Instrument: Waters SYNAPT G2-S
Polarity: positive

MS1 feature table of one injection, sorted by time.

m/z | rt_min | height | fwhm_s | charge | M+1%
319.226 | 6.91 | 1.3e3 | 58 | - | -
251.200 | 6.91 | 9.2e2 | 45 | - | -
421.257 | 6.91 | 9.1e2 | 61 | - | -
291.158 | 6.97 | 2.5e3 | 63 | - | -
303.195 | 6.97 | 2.2e3 | 33 | - | -
382.258 | 6.97 | 2.2e3 | 29 | - | -
381.260 | 6.97 | 2.0e3 | 32 | - | -
651.371 | 6.97 | 1.6e3 | 24 | - | -
305.247 | 6.97 | 1.5e3 | 32 | - | -
541.295 | 6.97 | 1.2e3 | 25 | - | -
521.270 | 6.97 | 1.1e3 | 49 | - | -
233.153 | 7.05 | 2.4e3 | 72 | - | -
199.148 | 7.05 | 2.2e3 | 87 | - | -
469.239 | 7.05 | 2.1e3 | 45 | 1 | 27
563.281 | 7.05 | 1.6e3 | 17 | - | -
479.262 | 7.05 | 1.4e3 | 70 | - | -
363.214 | 7.05 | 1.2e3 | 29 | - | -
291.232 | 7.05 | 1.2e3 | 41 | - | -
217.195 | 7.05 | 1.0e3 | 41 | - | -
477.245 | 7.05 | 1.0e3 | 53 | - | -
365.230 | 7.05 | 8.4e2 | 37 | - | -
631.343 | 7.11 | 2.5e3 | 24 | - | -
163.148 | 7.11 | 2.3e3 | 75 | - | -
281.226 | 7.11 | 2.0e3 | 51 | - | -
391.284 | 7.11 | 1.9e3 | 29 | - | -
325.213 | 7.11 | 1.9e3 | 15 | - | -
481.239 | 7.11 | 1.8e3 | 34 | - | -
523.286 | 7.11 | 1.7e3 | 41 | - | -
537.265 | 7.11 | 1.5e3 | 65 | - | -
271.243 | 7.11 | 1.2e3 | 24 | - | -
457.240 | 7.11 | 1.2e3 | 29 | - | -
493.239 | 7.11 | 1.1e3 | 58 | - | -
245.227 | 7.11 | 8.6e2 | 37 | - | -
455.257 | 7.11 | 8.5e2 | 32 | - | -
467.263 | 7.11 | 7.5e2 | 37 | - | -
195.912 | 7.11 | 6.4e2 | 45 | - | -
140.069 | 7.19 | 2.1e3 | 37 | - | -
525.302 | 7.19 | 1.1e3 | 37 | - | -
527.316 | 7.19 | 8.2e2 | 20 | - | -
305.209 | 7.19 | 6.5e2 | 33 | - | -
465.282 | 7.25 | 6.3e2 | 32 | - | -
563.352 | 7.25 | 4.4e2 | 28 | - | -
345.241 | 7.25 | 4.1e2 | 15 | - | -
383.166 | 7.31 | 1.9e3 | 20 | - | -
481.277 | 7.31 | 1.0e3 | 32 | - | -
551.317 | 7.31 | 8.1e2 | 35 | - | -
503.258 | 7.31 | 6.9e2 | 28 | - | -
417.188 | 7.31 | 4.8e2 | 28 | - | -
370.203 | 7.39 | 2.6e3 | 17 | - | -
271.188 | 7.39 | 2.3e3 | 13 | - | -
383.330 | 7.39 | 2.1e3 | 20 | - | -
495.256 | 7.39 | 1.8e3 | 75 | - | -
471.255 | 7.39 | 9.6e2 | 20 | - | -
267.157 | 7.39 | 9.5e2 | 20 | - | -
505.274 | 7.39 | 8.3e2 | 37 | - | -
505.238 | 7.39 | 7.5e2 | 32 | - | -
307.225 | 7.39 | 5.9e2 | 25 | - | -
327.234 | 7.39 | 3.2e2 | 41 | - | -
419.203 | 7.44 | 2.2e3 | 13 | - | -
469.276 | 7.44 | 1.2e3 | 28 | - | -
507.256 | 7.44 | 1.0e3 | 28 | - | -
405.224 | 7.52 | 2.5e3 | 25 | - | -
483.290 | 7.52 | 7.7e2 | 32 | - | -
319.264 | 7.52 | 5.3e2 | 33 | - | -
449.286 | 7.52 | 5.2e2 | 25 | - | -
537.301 | 7.58 | 2.6e3 | 16 | - | -
287.201 | 7.58 | 2.5e3 | 16 | - | -
497.271 | 7.58 | 1.3e3 | 20 | - | -
495.291 | 7.58 | 1.0e3 | 35 | - | -
117.960 | 7.58 | 9.0e2 | 138 | - | -
515.257 | 7.58 | 4.7e2 | 28 | - | -
519.295 | 7.58 | 4.1e2 | 20 | - | -
531.291 | 7.58 | 2.5e2 | 31 | - | -
179.108 | 7.58 | 2.3e2 | 28 | - | -
329.171 | 7.66 | 5.1e2 | 23 | - | -
329.247 | 7.66 | 4.3e2 | 23 | - | -
286.310 | 7.72 | 2.4e3 | 15 | - | -
350.254 | 7.72 | 2.3e3 | 20 | - | -
535.287 | 7.72 | 1.2e3 | 16 | - | -
507.291 | 7.72 | 7.5e2 | 36 | - | -
317.135 | 7.72 | 6.8e2 | 12 | - | -
509.303 | 7.72 | 4.6e2 | 28 | - | -
429.240 | 7.72 | 4.3e2 | 25 | - | -
145.955 | 7.72 | 2.2e2 | 23 | - | -
421.219 | 7.78 | 2.9e3 | 20 | - | -
443.201 | 7.78 | 1.0e3 | 25 | - | -
367.209 | 7.78 | 4.8e2 | 25 | - | -
509.310 | 7.78 | 3.1e2 | 20 | - | -
531.257 | 7.78 | 2.8e2 | 15 | - | -
300.326 | 7.85 | 2.5e3 | 16 | - | -
272.294 | 7.85 | 1.5e3 | 12 | - | -
174.090 | 7.85 | 3.2e2 | 61 | - | -
101.964 | 7.85 | 3.1e2 | 36 | - | -
279.232 | 7.85 | 2.6e2 | 44 | - | -
221.115 | 7.85 | 2.6e2 | 56 | - | -
327.191 | 7.85 | 2.4e2 | 31 | - | -
251.163 | 7.91 | 1.2e3 | 28 | - | -
329.208 | 7.91 | 1.1e3 | 33 | - | -
149.060 | 7.99 | 1.2e3 | 16 | - | -
133.975 | 7.99 | 3.8e2 | 89 | - | -
220.111 | 7.99 | 3.0e2 | 49 | - | -
111.092 | 7.99 | 1.6e2 | 33 | - | -
255.210 | 8.05 | 1.2e3 | 24 | - | -
345.202 | 8.05 | 9.4e2 | 16 | - | -
471.232 | 8.05 | 7.4e2 | 24 | - | -
323.161 | 8.05 | 5.7e2 | 12 | - | -
144.983 | 8.05 | 3.2e2 | 52 | - | -
257.134 | 8.05 | 2.4e2 | 31 | - | -
331.225 | 8.05 | 2.2e2 | 41 | - | -
332.094 | 8.05 | 1.7e2 | 23 | - | -
229.086 | 8.13 | 1.4e3 | 12 | - | -
351.213 | 8.13 | 1.0e3 | 20 | - | -
126.960 | 8.13 | 6.6e2 | 101 | - | -
291.193 | 8.13 | 3.8e2 | 52 | - | -
367.245 | 8.18 | 1.7e3 | 12 | - | -
332.331 | 8.24 | 2.0e3 | 20 | - | -
249.183 | 8.24 | 8.8e2 | 28 | - | -
140.994 | 8.24 | 5.3e2 | 40 | - | -
321.240 | 8.24 | 4.2e2 | 40 | - | -
230.143 | 8.24 | 3.2e2 | 28 | - | -
311.127 | 8.24 | 2.9e2 | 41 | - | -
250.178 | 8.24 | 2.3e2 | 36 | - | -
134.070 | 8.24 | 2.1e2 | 20 | - | -
271.188 | 8.32 | 2.1e3 | 16 | - | -
402.357 | 8.32 | 1.1e3 | 13 | - | -
315.193 | 8.32 | 4.6e2 | 36 | - | -
143.981 | 8.32 | 3.4e2 | 64 | - | -
158.097 | 8.32 | 2.7e2 | 64 | - | -
116.972 | 8.32 | 2.6e2 | 51 | - | -
115.964 | 8.38 | 2.0e3 | 146 | - | -
304.299 | 8.38 | 1.3e3 | 16 | - | -
329.208 | 8.38 | 9.4e2 | 16 | - | -
215.125 | 8.38 | 8.1e2 | 36 | - | -
321.203 | 8.38 | 5.8e2 | 20 | - | -
157.084 | 8.38 | 3.1e2 | 44 | - | -
153.066 | 8.38 | 3.0e2 | 31 | - | -
178.123 | 8.38 | 3.0e2 | 44 | - | -
141.984 | 8.45 | 1.8e3 | 145 | - | -
215.889 | 8.45 | 2.0e2 | 33 | - | -
263.198 | 8.51 | 1.3e3 | 33 | - | -
365.227 | 8.51 | 4.0e2 | 24 | - | -
401.151 | 8.51 | 3.6e2 | 15 | - | -
385.176 | 8.59 | 1.2e3 | 28 | - | -
165.991 | 8.59 | 5.7e2 | 80 | - | -
383.308 | 8.59 | 4.2e2 | 20 | - | -
351.252 | 8.59 | 3.8e2 | 25 | - | -
100.510 | 8.65 | 7.6e2 | 104 | - | -
529.309 | 8.65 | 4.7e2 | 20 | - | -
149.023 | 8.71 | 2.9e3 | 12 | - | -
100.957 | 8.71 | 2.4e3 | 133 | - | -
395.240 | 8.71 | 1.8e3 | 15 | - | -
638.382 | 8.71 | 1.6e3 | 20 | - | -
473.306 | 8.71 | 1.2e3 | 20 | - | -
517.333 | 8.71 | 6.6e2 | 24 | - | -
441.223 | 8.71 | 4.0e2 | 32 | - | -
193.131 | 8.71 | 3.8e2 | 88 | - | -
815.482 | 8.79 | 2.6e3 | 20 | - | -
478.278 | 8.79 | 2.0e3 | 20 | - | -
277.214 | 8.79 | 1.4e3 | 20 | - | -
279.193 | 8.79 | 8.0e2 | 37 | - | -
508.383 | 8.79 | 5.8e2 | 32 | - | -
177.113 | 8.79 | 4.9e2 | 40 | - | -
133.086 | 8.79 | 3.2e2 | 77 | - | -
124.965 | 8.84 | 1.5e3 | 104 | - | -
573.341 | 8.84 | 1.5e3 | 25 | - | -
581.328 | 8.84 | 7.7e2 | 28 | - | -
143.960 | 8.84 | 3.9e2 | 68 | - | -
505.312 | 8.84 | 2.5e2 | 32 | - | -
133.064 | 8.92 | 1.3e3 | 104 | - | -
349.234 | 8.92 | 6.8e2 | 45 | - | -
734.438 | 8.98 | 5.6e2 | 28 | - | -
283.225 | 9.06 | 2.7e3 | 15 | - | -
327.250 | 9.06 | 2.3e3 | 15 | - | -
291.230 | 9.06 | 1.8e3 | 20 | - | -
550.431 | 9.06 | 1.5e3 | 28 | 1 | 46
386.295 | 9.06 | 9.1e2 | 37 | - | -
343.221 | 9.06 | 5.5e2 | 45 | - | -
329.189 | 9.06 | 5.3e2 | 40 | - | -
321.239 | 9.12 | 6.7e2 | 37 | - | -
311.125 | 9.12 | 3.4e2 | 37 | - | -
409.260 | 9.12 | 2.8e2 | 24 | - | -
366.240 | 9.18 | 2.8e3 | 12 | 1 | 29
178.123 | 9.18 | 3.3e2 | 45 | - | -
228.232 | 9.26 | 3.0e3 | 17 | - | -
575.411 | 9.26 | 2.5e3 | 20 | - | -
526.430 | 9.26 | 1.3e3 | 21 | - | -
547.361 | 9.26 | 1.0e3 | 17 | - | -
307.224 | 9.26 | 8.7e2 | 20 | - | -
561.360 | 9.26 | 7.9e2 | 37 | - | -
307.188 | 9.26 | 4.1e2 | 68 | - | -
605.421 | 9.32 | 2.3e3 | 20 | - | -
577.370 | 9.32 | 1.7e3 | 25 | - | -
305.244 | 9.32 | 1.1e3 | 28 | - | -
399.213 | 9.32 | 9.1e2 | 28 | - | -
421.350 | 9.32 | 7.8e2 | 17 | - | -
624.375 | 9.32 | 7.2e2 | 33 | - | -
482.402 | 9.32 | 7.2e2 | 28 | - | -
621.395 | 9.32 | 6.1e2 | 33 | - | -
423.269 | 9.32 | 4.4e2 | 32 | - | -
491.296 | 9.40 | 2.1e3 | 25 | - | -
